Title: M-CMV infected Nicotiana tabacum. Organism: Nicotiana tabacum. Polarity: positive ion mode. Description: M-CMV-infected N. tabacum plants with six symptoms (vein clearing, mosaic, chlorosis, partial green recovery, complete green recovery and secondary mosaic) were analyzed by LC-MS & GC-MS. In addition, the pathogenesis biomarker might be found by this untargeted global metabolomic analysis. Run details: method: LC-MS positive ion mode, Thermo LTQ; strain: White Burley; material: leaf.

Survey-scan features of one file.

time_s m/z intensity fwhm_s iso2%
218 262.3 1.1e6 2 2
218 242.0 8.4e4 2 -
218 700.2 7.7e4 2 -
218 225.1 7.4e4 2 -
219 415.1 8.0e4 2 -
220 174.2 1.1e5 2 -
220 322.2 1.0e5 2 -
221 519.2 8.0e4 2 10
222 306.4 1.3e5 3 -
224 93.0 1.4e5 147 -
225 96.7 4.2e6 145 -
225 371.0 3.5e5 2 4
225 393.3 2.1e5 2 8
225 304.1 1.2e5 25 -
225 388.0 1.1e5 3 12
225 84.0 8.2e4 23 -
225 95.7 5.6e5 6 -
226 96.1 1.3e6 5 -
226 523.4 2.6e5 2 15
226 521.8 1.2e5 2 -
226 522.4 3.7e5 2 -
227 97.8 1.4e5 147 -
227 839.3 7.4e4 3 28
228 280.1 1.7e5 3 -
229 316.0 1.5e5 2 -
229 321.2 9.4e4 2 -
230 151.1 2.3e5 3 -
230 172.1 9.0e4 2 -
230 150.0 8.4e5 2 -
230 166.9 2.3e5 2 -
230 182.0 1.5e5 3 -
230 299.1 6.9e4 2 -
230 180.1 3.5e5 2 -
231 377.1 8.0e4 2 -
232 378.1 9.6e4 2 20
232 254.1 1.4e5 2 -
234 473.4 6.9e4 3 -
234 474.0 1.6e5 1 -
234 457.1 1.2e5 2 10
234 479.4 7.6e4 2 -
235 373.1 1.6e5 2 -
235 395.4 1.1e5 2 -
235 194.1 2.6e5 2 -
236 95.6 4.2e5 16 -
236 227.9 2.7e5 2 -
236 233.1 1.2e5 2 -
236 319.1 7.6e4 2 -
238 206.1 4.0e5 2 -
238 211.1 1.1e5 2 -
239 196.0 1.8e5 7 -
239 320.0 1.9e5 2 12
239 302.2 1.4e5 2 -
239 325.3 1.1e5 2 11
240 319.0 3.4e5 2 -
240 301.2 2.0e5 2 -
240 324.3 1.6e5 2 -
240 625.2 1.1e5 2 25
240 318.3 7.9e4 3 -
240 300.3 7.6e4 4 -
241 190.1 3.3e5 3 -
241 221.9 3.0e5 3 18
241 227.1 1.7e5 3 -
241 195.1 1.6e5 3 -
241 172.2 1.3e5 3 -
241 221.3 9.0e4 3 -
241 173.1 8.4e4 4 -
241 204.1 1.0e5 4 -
242 96.1 1.0e6 8 -
242 840.0 7.9e4 3 -
242 225.2 7.1e4 2 -
243 459.3 7.5e4 3 11
244 823.3 6.2e5 2 11
244 845.5 2.1e5 2 10
244 822.6 1.1e5 2 -
245 105.8 1.0e5 69 -
247 181.1 6.7e5 3 -
247 821.2 2.2e5 3 -
247 838.8 1.3e5 2 -
247 837.9 1.3e5 2 -
251 548.2 9.5e5 2 12
251 209.1 2.8e5 2 -
251 553.4 1.9e5 2 20
251 547.4 1.7e5 3 -
251 531.3 7.1e4 2 30
252 278.3 4.9e6 2 2
252 348.2 9.9e4 2 -
253 342.2 2.2e5 2 -
253 407.3 7.9e4 2 -
253 548.1 2.4e5 2 -
254 212.0 2.0e6 2 4
254 195.2 2.3e5 2 -
254 217.1 8.6e4 2 -
254 250.1 1.0e5 2 -
255 309.1 8.2e4 3 -
256 549.2 1.9e5 2 16
256 96.0 1.1e6 4 -
257 450.3 8.2e5 2 5
257 455.3 4.8e5 2 7
257 954.5 8.6e4 2 28
257 268.1 8.0e4 2 -
